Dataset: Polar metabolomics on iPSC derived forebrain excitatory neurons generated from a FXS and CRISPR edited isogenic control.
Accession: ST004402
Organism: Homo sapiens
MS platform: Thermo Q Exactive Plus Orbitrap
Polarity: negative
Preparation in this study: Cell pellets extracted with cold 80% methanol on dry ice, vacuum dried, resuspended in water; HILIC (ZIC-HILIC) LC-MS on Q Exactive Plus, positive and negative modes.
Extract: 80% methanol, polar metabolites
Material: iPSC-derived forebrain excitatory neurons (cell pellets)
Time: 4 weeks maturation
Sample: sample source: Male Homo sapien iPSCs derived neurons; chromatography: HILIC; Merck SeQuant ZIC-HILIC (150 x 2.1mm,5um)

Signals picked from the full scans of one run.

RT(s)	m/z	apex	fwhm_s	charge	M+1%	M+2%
78	188.082	6.7e4	23	-	-	-
78	99.055	5.4e4	20	-	-	-
78	188.939	4.3e4	7	-	-	-
78	156.040	3.4e4	6	-	-	-
79	112.998	3.6e4	6	-	-	-
81	173.065	4.6e4	34	-	-	-
81	124.039	4.5e4	17	-	-	-
81	145.059	4.2e4	7	-	-	-
81	174.086	4.2e4	10	-	-	-
82	121.029	1.9e5	31	-	-	-
82	76.987	9.5e4	20	-	-	-
82	207.088	7.7e4	51	-	-	-
82	109.003	6.1e4	22	-	-	-
82	92.974	5.8e4	15	-	-	-
82	130.929	5.7e4	26	-	-	-
82	108.027	5.3e4	9	-	-	-
82	85.003	5.0e4	17	-	-	-
82	185.154	4.5e4	12	-	-	-
82	194.056	4.3e4	7	-	-	-
84	198.041	3.9e4	32	-	-	-
84	113.023	3.8e4	10	-	-	-
85	211.097	5.7e4	54	-	-	-
85	120.032	5.6e4	9	-	-	-
85	80.010	4.8e4	36	-	-	-
85	162.041	4.3e4	15	-	-	-
85	262.085	3.7e4	4	-	-	-
85	165.030	3.7e4	10	-	-	-
85	96.019	3.4e4	6	-	-	-
87	206.046	9.5e4	105	-	-	-
87	152.038	6.3e4	41	-	-	-
87	192.066	3.3e4	7	-	-	-
88	208.062	5.5e4	23	-	-	-
89	117.020	2.3e5	7	-	-	-
89	115.003	8.1e4	112	-	-	-
89	188.046	5.2e4	13	-	-	-
89	166.025	4.5e4	9	-	-	-
89	185.070	4.2e4	6	-	-	-
89	136.990	3.5e4	12	-	-	-
91	172.957	6.8e4	58	-	-	-
91	134.059	4.7e4	13	-	-	-
91	99.055	4.4e4	10	-	-	-
91	139.006	3.7e4	12	-	-	-
92	153.030	1.2e5	158	-	-	-
92	109.003	1.1e5	26	-	-	-
92	123.066	8.6e4	26	-	-	-
92	164.065	7.8e4	23	-	-	-
92	192.088	7.8e4	17	-	-	-
92	124.014	7.5e4	25	-	-	-
92	72.992	7.3e4	36	-	-	-
92	180.041	7.0e4	102	-	-	-
92	186.041	6.9e4	22	-	-	-
92	121.003	6.7e4	20	-	-	-
92	163.069	6.5e4	41	-	-	-
92	83.032	6.3e4	19	-	-	-
92	85.039	6.2e4	7	-	-	-
92	153.066	5.6e4	6	-	-	-
92	245.079	5.2e4	6	-	-	-
92	204.052	5.2e4	19	-	-	-
92	93.019	5.1e4	10	-	-	-
92	221.104	5.0e4	4	-	-	-
92	178.025	4.9e4	7	-	-	-
92	179.093	4.6e4	25	-	-	-
92	95.979	4.5e4	19	-	-	-
92	147.038	3.8e4	7	-	-	-
94	188.082	5.7e4	17	-	-	-
95	106.036	8.0e4	17	-	-	-
97	220.101	5.6e4	3	-	-	-
97	129.045	4.6e4	17	-	-	-
97	211.081	4.2e4	13	-	-	-
97	268.925	3.8e4	22	-	-	-
97	112.984	3.7e4	9	-	-	-
98	122.966	6.1e4	87	-	-	-
98	136.998	5.9e4	23	-	-	-
98	175.025	5.8e4	39	-	-	-
98	132.867	4.9e4	15	-	-	-
98	151.014	4.6e4	16	-	-	-
98	130.050	3.8e4	6	-	-	-
98	99.925	3.7e4	10	-	-	-
98	148.087	3.5e4	6	-	-	-
100	117.020	2.1e5	9	-	-	-
100	106.043	9.0e4	12	-	-	-
100	226.092	6.3e4	4	-	-	-
100	164.057	6.3e4	10	-	-	-
100	186.067	6.0e4	23	-	-	-
100	192.041	5.9e4	25	-	-	-
100	148.070	5.7e4	19	-	-	-
100	215.105	5.6e4	12	-	-	-
100	124.059	5.6e4	13	-	-	-
100	176.093	5.4e4	9	-	-	-
100	124.039	5.0e4	13	-	-	-
100	103.029	4.8e4	42	-	-	-
100	214.092	4.8e4	10	-	-	-
100	221.068	4.5e4	12	-	-	-
100	211.062	3.8e4	7	-	-	-
100	163.025	3.8e4	9	-	-	-
100	162.041	3.3e4	7	-	-	-
100	165.030	3.3e4	6	-	-	-
101	90.970	5.3e4	17	-	-	-
101	220.101	3.7e4	6	-	-	-
103	166.017	6.4e4	25	-	-	-
104	117.020	2.5e5	4	-	-	-
104	100.998	1.2e5	17	-	-	-
104	119.035	1.0e5	50	-	-	-
104	107.060	5.6e4	6	-	-	-
104	139.006	5.3e4	7	-	-	-
104	120.032	5.1e4	12	-	-	-
104	194.056	4.4e4	19	-	-	-
106	76.987	7.2e4	20	-	-	-
106	217.084	5.1e4	6	-	-	-
106	190.081	4.6e4	7	-	-	-
106	174.049	4.6e4	6	-	-	-
106	85.998	4.1e4	19	-	-	-
106	149.071	4.0e4	7	-	-	-
106	112.003	3.8e4	6	-	-	-
106	192.066	3.7e4	6	-	-	-
106	99.055	3.2e4	6	-	-	-
108	96.968	6.6e4	31	-	-	-
109	603.464	3.5e4	7	-	-	-
110	747.520	1.3e5	9	-	-	-
110	112.984	4.6e4	9	-	-	-
110	240.143	3.8e4	6	-	-	-
110	430.777	3.2e4	4	-	-	-
111	760.515	2.7e5	9	1	42	-
111	404.761	1.8e5	7	2	57	-
111	834.529	1.2e5	9	1	76	-
111	134.894	1.2e5	22	-	-	-
111	860.543	1.1e5	6	1	83	-
111	451.453	1.1e5	9	1	40	-
111	758.499	9.1e4	6	-	-	-
111	862.560	9.1e4	7	-	-	-
111	493.500	8.7e4	10	1	46	-
111	913.582	6.4e4	6	-	-	-
111	380.255	3.4e4	6	-	-	-
112	418.777	2.2e5	6	2	50	-
112	409.406	1.3e5	9	1	22	-
112	547.284	6.2e4	9	-	-	-
112	437.437	5.6e4	9	-	-	-
112	407.390	5.0e4	10	-	-	-
112	465.468	5.0e4	10	-	-	-
112	319.228	4.5e4	13	-	-	-
112	423.421	4.3e4	10	-	-	-
112	479.484	4.1e4	11	1	37	-
112	653.302	4.1e4	13	-	-	-
112	491.484	3.7e4	9	-	-	-
112	535.401	3.6e4	7	-	-	-
112	425.401	3.6e4	10	-	-	-
112	449.437	3.4e4	11	-	-	-
112	521.531	3.3e4	7	-	-	-
113	333.171	2.3e5	9	1	20	-
113	393.769	1.8e5	6	2	40	-
113	489.278	1.7e5	9	1	33	-
113	808.515	1.6e5	7	-	-	-
113	776.562	1.5e5	11	1	39	-
113	417.769	1.4e5	6	2	59	-
113	857.520	1.3e5	9	1	77	-
113	859.533	9.2e4	7	-	-	-
113	784.515	9.2e4	6	-	-	-
113	381.374	6.0e4	7	-	-	-
113	535.546	5.9e4	10	-	-	-
113	71.012	5.3e4	54	-	-	-
113	255.088	4.7e4	9	-	-	-
113	393.264	4.6e4	9	-	-	-
113	248.974	4.5e4	4	-	-	-
113	323.188	4.2e4	16	-	-	-
113	379.753	8.8e4	7	-	-	-
113	367.358	8.5e4	10	-	-	-
113	577.593	3.6e4	11	-	-	-
114	722.515	2.7e5	14	1	47	-
114	279.161	2.5e5	10	-	-	-
114	738.510	1.2e5	7	-	-	-
114	778.575	8.4e4	6	-	-	-
114	507.370	6.5e4	11	-	-	-
114	315.137	4.3e4	7	-	-	-
114	309.280	4.2e4	6	-	-	-
114	596.335	1.4e5	10	1	36	-
114	353.200	6.3e4	9	-	-	-
114	559.437	5.6e4	11	-	-	-
114	341.270	5.6e4	16	-	-	-
114	305.216	5.6e4	13	-	-	-
114	307.157	4.6e4	13	-	-	-
114	547.437	4.2e4	7	-	-	-
114	577.448	4.1e4	9	-	-	-
114	383.354	4.1e4	9	-	-	-
114	508.474	4.1e4	6	-	-	-
114	563.432	3.9e4	9	-	-	-
114	353.342	3.8e4	10	-	-	-
116	564.537	2.5e5	10	-	-	-
116	564.345	2.3e5	10	1	31	-
116	277.185	1.9e5	8	-	-	-
116	742.540	1.8e5	17	1	44	-
116	317.139	1.4e5	8	-	-	-
116	369.301	1.3e5	10	1	28	-
116	321.220	1.1e5	9	-	-	-
116	429.374	1.1e5	9	1	31	-
116	314.247	1.1e5	7	-	-	-
116	325.311	9.9e4	12	-	-	-
116	217.073	9.6e4	13	-	-	-
116	164.071	9.0e4	6	-	-	-
116	244.120	7.8e4	15	-	-	-
116	392.761	7.4e4	7	-	-	-
